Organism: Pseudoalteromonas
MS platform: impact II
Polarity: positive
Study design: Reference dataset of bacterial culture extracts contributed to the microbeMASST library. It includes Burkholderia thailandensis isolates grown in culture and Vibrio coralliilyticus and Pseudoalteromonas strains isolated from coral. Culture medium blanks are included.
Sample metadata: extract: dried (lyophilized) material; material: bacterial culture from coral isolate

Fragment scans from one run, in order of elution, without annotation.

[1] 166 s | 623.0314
strong (>30%): 393.972 477.989 540.007 623.032
medium (5-30%): 331.954 351.959 413.976 455.988 475.993 558.018

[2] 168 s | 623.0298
strong (>30%): 393.971 477.990 540.006 623.032
medium (5-30%): 331.955 413.979 415.974 455.986 475.996 558.018

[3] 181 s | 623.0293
strong (>30%): 393.972 477.991 540.005 623.031
medium (5-30%): 331.955 351.961 415.972 455.988 475.993 558.018

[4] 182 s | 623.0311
strong (>30%): 393.972 475.993 477.989 540.006 623.031
medium (5-30%): 331.952 413.976 415.975 455.988 558.016

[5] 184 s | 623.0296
strong (>30%): 393.969 475.993 477.989 540.007 623.030
medium (5-30%): 331.955 413.977 415.974 455.985 558.018

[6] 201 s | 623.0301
strong (>30%): 393.970 477.990 540.007 558.017 623.032
medium (5-30%): 331.954 413.978 415.972 455.988 475.994

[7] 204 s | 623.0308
strong (>30%): 393.971 455.989 477.990 540.005 623.031
medium (5-30%): 331.955 351.961 413.978 475.993 558.018

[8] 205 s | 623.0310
strong (>30%): 393.970 477.990 540.005 623.032
medium (5-30%): 331.955 413.976 415.972 455.987 475.994 558.018

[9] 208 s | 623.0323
strong (>30%): 393.970 477.989 540.005 623.031
medium (5-30%): 331.955 413.976 415.974 455.988 475.994 558.017

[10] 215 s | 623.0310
strong (>30%): 393.971 475.993 477.989 540.007 623.032
medium (5-30%): 331.954 413.978 415.972 455.988 558.016

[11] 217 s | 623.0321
strong (>30%): 331.955 393.971 455.987 477.989 540.006 623.031
medium (5-30%): 413.977 415.971 475.994 558.016

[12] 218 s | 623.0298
strong (>30%): 393.972 477.989 540.006 623.031
medium (5-30%): 331.953 351.961 413.977 455.987 475.995 558.018

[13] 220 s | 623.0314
strong (>30%): 393.971 477.990 540.007 623.032
medium (5-30%): 331.954 413.976 415.973 455.987 475.995 558.017

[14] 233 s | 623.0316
strong (>30%): 331.954 393.970 455.985 475.994 477.990 540.005 623.030
medium (5-30%): 289.943 413.976 558.017

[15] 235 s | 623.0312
strong (>30%): 393.969 455.986 477.988 540.006 623.031
medium (5-30%): 331.955 413.977 415.971 475.992 558.017

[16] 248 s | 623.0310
strong (>30%): 393.970 475.993 477.987 540.007 623.032
medium (5-30%): 331.953 413.979 415.973 455.988 558.017

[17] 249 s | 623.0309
strong (>30%): 393.972 477.990 540.007 623.033
medium (5-30%): 331.953 413.978 415.973 455.988 475.995 558.017

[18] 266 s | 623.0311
strong (>30%): 393.970 477.991 540.007 623.032
medium (5-30%): 331.955 413.979 415.972 455.987 475.994 558.017

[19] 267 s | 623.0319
strong (>30%): 393.971 477.989 540.006 623.031
medium (5-30%): 331.954 413.978 415.973 455.988 475.994 558.017

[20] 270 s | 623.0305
strong (>30%): 393.970 477.992 540.006 623.032
medium (5-30%): 331.953 413.977 415.974 455.989 475.995 558.018

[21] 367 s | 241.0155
strong (>30%): 143.072 223.989
medium (5-30%): 117.057 144.076 172.086 198.066 221.991 222.994 224.992
weak (<5%): 145.076

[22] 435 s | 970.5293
strong (>30%): 970.529
weak (<5%): 897.519 953.510

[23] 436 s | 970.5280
strong (>30%): 970.529
weak (<5%): 897.516 953.505

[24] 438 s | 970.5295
strong (>30%): 970.529
weak (<5%): 953.503

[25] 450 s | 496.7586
strong (>30%): 496.759
medium (5-30%): 142.159 494.773
weak (<5%): 112.087

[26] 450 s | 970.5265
strong (>30%): 970.529
weak (<5%): 897.515 953.508

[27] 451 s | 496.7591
strong (>30%): 496.759
medium (5-30%): 112.086 142.158 336.830 494.772

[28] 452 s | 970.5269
strong (>30%): 970.530
weak (<5%): 953.503

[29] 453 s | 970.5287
strong (>30%): 970.529
weak (<5%): 897.510 953.506 954.508

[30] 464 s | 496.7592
strong (>30%): 496.759
medium (5-30%): 112.086 142.159 336.831
weak (<5%): 86.096

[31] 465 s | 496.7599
strong (>30%): 496.760
medium (5-30%): 142.160 336.832
weak (<5%): 112.086 486.267

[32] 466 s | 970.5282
strong (>30%): 970.530
weak (<5%): 112.086 897.516 953.502 954.517

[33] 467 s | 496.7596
strong (>30%): 496.760
medium (5-30%): 142.159 336.830
weak (<5%): 86.096 112.086

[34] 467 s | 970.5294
strong (>30%): 970.530
weak (<5%): 112.087 925.505 926.510 953.507 954.509

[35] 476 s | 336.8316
strong (>30%): 336.832
medium (5-30%): 70.064 331.156
weak (<5%): 112.086

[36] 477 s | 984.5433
strong (>30%): 984.547
weak (<5%): 911.528 967.521 968.521 970.527 971.533

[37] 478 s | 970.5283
strong (>30%): 970.532
weak (<5%): 897.515 898.520 925.511 926.513 953.507 954.510

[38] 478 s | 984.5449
strong (>30%): 984.547
weak (<5%): 939.525 967.526 968.521 970.529 971.535

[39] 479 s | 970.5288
strong (>30%): 970.532
weak (<5%): 897.516 898.518 925.510 926.510 936.484 953.507 954.509

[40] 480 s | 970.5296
strong (>30%): 970.532
weak (<5%): 897.516 898.520 925.511 926.510 953.507 954.509

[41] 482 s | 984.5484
strong (>30%): 984.545
weak (<5%): 911.527 967.518 970.527 971.528

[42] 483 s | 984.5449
strong (>30%): 984.545
weak (<5%): 112.086 911.529 967.518 968.522 970.531 971.530

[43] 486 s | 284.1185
strong (>30%): 284.119
weak (<5%): 167.061

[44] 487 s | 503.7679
strong (>30%): 503.768
medium (5-30%): 112.087 156.174
weak (<5%): 86.095 341.836 501.782

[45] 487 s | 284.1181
strong (>30%): 284.118
weak (<5%): 167.058

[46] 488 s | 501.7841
strong (>30%): 112.086 156.175 341.836 492.776 493.273 501.781

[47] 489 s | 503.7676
strong (>30%): 503.769
medium (5-30%): 112.087 156.175 501.783

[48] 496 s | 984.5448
strong (>30%): 984.546
weak (<5%): 911.531 967.518 968.522

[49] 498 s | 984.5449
strong (>30%): 984.545
weak (<5%): 911.529 912.534 939.528 940.522 967.519 968.524

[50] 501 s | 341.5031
strong (>30%): 70.064 185.069 335.830

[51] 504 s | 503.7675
strong (>30%): 503.767
medium (5-30%): 156.175 341.837
weak (<5%): 86.096 88.039 112.087 493.278 501.784

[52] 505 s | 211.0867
strong (>30%): 169.076 193.076 211.087
medium (5-30%): 167.060 170.080 194.080
weak (<5%): 166.064 185.071

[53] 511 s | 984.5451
strong (>30%): 984.547
weak (<5%): 911.531 912.536 939.527 940.528 950.499 966.536 967.523 968.527

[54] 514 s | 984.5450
strong (>30%): 984.547
weak (<5%): 911.531 912.535 939.527 940.526 950.502 956.554 966.536 967.523 968.525

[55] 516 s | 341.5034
strong (>30%): 70.064 335.829 336.164

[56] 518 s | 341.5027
strong (>30%): 341.504
medium (5-30%): 70.064 335.830
weak (<5%): 326.496

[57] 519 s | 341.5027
strong (>30%): 70.064 156.174 326.830 335.829

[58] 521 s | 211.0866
strong (>30%): 169.076 193.077 211.087
medium (5-30%): 167.061 170.079 194.081
weak (<5%): 115.054 168.067 185.071 192.068

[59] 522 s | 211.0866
strong (>30%): 169.076 193.077 211.087
medium (5-30%): 167.061 194.080
weak (<5%): 115.055 166.066 168.067 170.079 185.071

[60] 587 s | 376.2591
strong (>30%): 376.260
medium (5-30%): 126.055 208.145 209.129 218.129 275.176 292.204 293.188 302.187
weak (<5%): 125.070

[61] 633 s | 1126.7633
strong (>30%): 376.259
medium (5-30%): 377.262 751.509 752.511
weak (<5%): 378.265 394.270 753.516

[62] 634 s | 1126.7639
strong (>30%): 376.259
medium (5-30%): 377.263 751.509 752.513
weak (<5%): 378.264 394.271 753.515

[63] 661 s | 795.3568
strong (>30%): 409.175
medium (5-30%): 410.178 795.359
weak (<5%): 411.180

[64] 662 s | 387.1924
strong (>30%): 175.015 331.130 387.193
medium (5-30%): 83.048 176.019 227.047 275.068 332.134
weak (<5%): 147.117 231.078

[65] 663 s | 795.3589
strong (>30%): 409.175
medium (5-30%): 410.178 795.362

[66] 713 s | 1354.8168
strong (>30%): 452.277 903.545
medium (5-30%): 311.257 312.262 434.267 453.280 904.549 1354.815
weak (<5%): 216.063 905.552

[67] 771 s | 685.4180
strong (>30%): 234.149
medium (5-30%): 216.138 235.153 252.160 544.399 685.418
weak (<5%): 122.059 206.154 253.162 545.401

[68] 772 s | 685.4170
strong (>30%): 234.149
medium (5-30%): 235.153 252.159 544.398 685.417
weak (<5%): 122.059 206.154 216.138 308.185 545.404

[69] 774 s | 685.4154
strong (>30%): 234.149
medium (5-30%): 216.139 235.152 252.158 544.401 685.416
weak (<5%): 206.154 545.402

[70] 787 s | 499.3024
strong (>30%): 327.290
medium (5-30%): 71.084 95.085 98.984 155.011 173.020 328.294
weak (<5%): 109.101

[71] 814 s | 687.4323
strong (>30%): 236.165
medium (5-30%): 208.170 237.169 254.176 546.415 687.434
weak (<5%): 209.172 234.149

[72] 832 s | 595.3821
strong (>30%): 595.381
medium (5-30%): 97.101 455.373

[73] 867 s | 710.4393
strong (>30%): 273.188
medium (5-30%): 245.157 245.193 274.191 569.423 710.442
weak (<5%): 83.085 97.100 275.188 570.426

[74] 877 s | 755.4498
strong (>30%): 273.189 583.439
medium (5-30%): 245.193 274.192 584.442 755.453
weak (<5%): 83.084 97.100 109.100 275.184

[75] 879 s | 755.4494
strong (>30%): 273.189 583.439
medium (5-30%): 97.101 245.193 274.192 584.443 755.452
weak (<5%): 95.085 109.101 275.186

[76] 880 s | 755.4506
strong (>30%): 273.188 583.438
medium (5-30%): 245.194 274.192 584.443 755.451
weak (<5%): 83.085 97.101 275.186 585.438

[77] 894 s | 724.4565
strong (>30%): 273.188
medium (5-30%): 245.194 274.191 583.438 724.456
weak (<5%): 95.085 97.101 275.188 291.200 584.441

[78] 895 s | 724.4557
strong (>30%): 273.189 724.457
medium (5-30%): 245.194 274.192 583.438
weak (<5%): 83.084 97.101 109.101 275.187 584.442

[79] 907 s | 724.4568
strong (>30%): 273.188
medium (5-30%): 245.193 274.192 583.439 724.457
weak (<5%): 95.085 97.101 109.100 275.186 584.446

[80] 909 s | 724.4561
strong (>30%): 273.189 724.458
medium (5-30%): 245.196 274.191 583.439
weak (<5%): 95.084

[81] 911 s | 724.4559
strong (>30%): 273.189 724.459
medium (5-30%): 95.085 245.194 274.192 583.440 584.442
weak (<5%): 83.085

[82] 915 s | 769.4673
strong (>30%): 273.189 597.454
medium (5-30%): 245.194 274.192 598.457 769.469
weak (<5%): 83.084 97.101 109.100 275.186

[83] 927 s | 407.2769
strong (>30%): 407.276
medium (5-30%): 149.023 167.035 306.735

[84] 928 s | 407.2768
strong (>30%): 407.277
medium (5-30%): 149.023
weak (<5%): 167.035 306.734

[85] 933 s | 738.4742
strong (>30%): 273.189 738.474
medium (5-30%): 245.195 274.193 275.188 597.456
weak (<5%): 83.085 95.085 97.101 598.459

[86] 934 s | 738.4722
strong (>30%): 273.189
medium (5-30%): 245.195 274.193 597.455 738.474
weak (<5%): 83.085 95.085 109.102 275.187 598.458

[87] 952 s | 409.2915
strong (>30%): 409.293
medium (5-30%): 407.275
weak (<5%): 281.171

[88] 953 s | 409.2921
strong (>30%): 407.278 409.292
medium (5-30%): 281.173
weak (<5%): 149.023

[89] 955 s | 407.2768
strong (>30%): 407.276
medium (5-30%): 281.173
weak (<5%): 105.069 127.111 149.024

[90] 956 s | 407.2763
strong (>30%): 407.276
medium (5-30%): 281.172
weak (<5%): 127.111 149.024 282.175

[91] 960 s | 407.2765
strong (>30%): 407.277
medium (5-30%): 127.111 149.025 281.174

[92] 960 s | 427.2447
strong (>30%): 427.245
medium (5-30%): 189.016 301.141 315.122 425.286
weak (<5%): 127.111 167.105

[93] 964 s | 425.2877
strong (>30%): 425.288
medium (5-30%): 189.016
weak (<5%): 127.111 167.103 315.120

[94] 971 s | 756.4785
strong (>30%): 305.211 615.461 756.478
medium (5-30%): 109.100 301.221 302.222 303.220 306.215 323.222 616.464

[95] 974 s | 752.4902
strong (>30%): 301.219 752.488
medium (5-30%): 273.225 302.222 305.211 611.467 615.459
weak (<5%): 95.085 97.100 303.217

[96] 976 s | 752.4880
strong (>30%): 301.220 752.488
medium (5-30%): 273.225 302.222 305.211 611.471 615.462
weak (<5%): 95.085 273.190 303.217

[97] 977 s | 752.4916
strong (>30%): 301.220 752.489
medium (5-30%): 302.223 305.211 611.469 615.461
weak (<5%): 97.100 273.225 303.220 306.216

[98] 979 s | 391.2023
strong (>30%): 251.047
medium (5-30%): 149.023 153.070 252.051
weak (<5%): 167.034

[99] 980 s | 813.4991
strong (>30%): 218.154 302.212 320.223 753.479
medium (5-30%): 219.158 274.180 425.288 427.246 612.462 754.484

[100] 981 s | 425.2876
strong (>30%): 425.287
medium (5-30%): 189.016 301.142
weak (<5%): 127.112 149.023

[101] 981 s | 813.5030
strong (>30%): 218.154 302.212 320.223 753.479 754.482
medium (5-30%): 219.158 274.180 376.249 425.289 612.462

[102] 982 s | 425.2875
strong (>30%): 425.288
medium (5-30%): 189.017
weak (<5%): 127.110 149.022 301.141

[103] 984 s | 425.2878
strong (>30%): 425.286
weak (<5%): 189.016

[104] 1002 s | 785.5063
strong (>30%): 218.155 220.170 302.212 320.223 753.479 754.484
medium (5-30%): 219.157 274.181 376.248 612.463

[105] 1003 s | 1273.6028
strong (>30%): 581.242 637.305 638.309 1273.599
medium (5-30%): 582.246 639.310

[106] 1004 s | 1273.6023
strong (>30%): 581.243 637.305 638.308 1273.601
medium (5-30%): 582.246 639.312
weak (<5%): 525.186 583.249

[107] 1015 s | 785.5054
strong (>30%): 218.155 220.170 613.494 614.497 753.482 785.507
medium (5-30%): 276.197 302.212 303.244 320.223

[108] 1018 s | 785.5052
strong (>30%): 613.493 614.496 785.505
medium (5-30%): 195.004 218.154 220.170 276.196 303.243 320.224 753.480

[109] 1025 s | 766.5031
strong (>30%): 301.220 766.505
medium (5-30%): 273.225 302.223 625.486
weak (<5%): 97.101 109.101 303.217 626.489

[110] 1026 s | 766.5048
strong (>30%): 301.220 766.503
medium (5-30%): 273.225 302.223 303.217 625.483
weak (<5%): 83.084 95.084 97.101 121.100

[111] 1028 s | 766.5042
strong (>30%): 301.220 766.504
medium (5-30%): 273.225 302.223 625.486
weak (<5%): 83.084 95.085 97.100 195.003 303.223

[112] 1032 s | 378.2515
strong (>30%): 142.026 220.170 307.743
medium (5-30%): 94.065 221.173 234.185 280.265 304.226 308.244 308.744

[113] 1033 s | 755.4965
strong (>30%): 220.170 755.495
medium (5-30%): 221.155 221.172 276.195 304.228 322.239 614.477
weak (<5%): 378.264 615.478

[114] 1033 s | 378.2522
strong (>30%): 220.170 307.743
medium (5-30%): 94.065 142.026 221.174 234.186 280.264 308.245
weak (<5%): 304.228 322.237

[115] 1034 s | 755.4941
strong (>30%): 220.170
medium (5-30%): 221.156 221.172 276.197 304.228 322.239 614.477 755.495
weak (<5%): 615.480 753.480

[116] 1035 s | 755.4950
strong (>30%): 220.170 755.494
medium (5-30%): 221.156 221.172 276.197 304.228 322.238 614.478
weak (<5%): 323.240 615.482

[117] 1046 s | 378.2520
strong (>30%): 220.169 307.743
medium (5-30%): 94.065 142.026 221.173 234.185 280.264 308.245
weak (<5%): 85.064 308.746

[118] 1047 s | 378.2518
strong (>30%): 142.026 220.170 307.742
medium (5-30%): 85.064 94.064 221.173 234.185 280.263 304.227 308.244
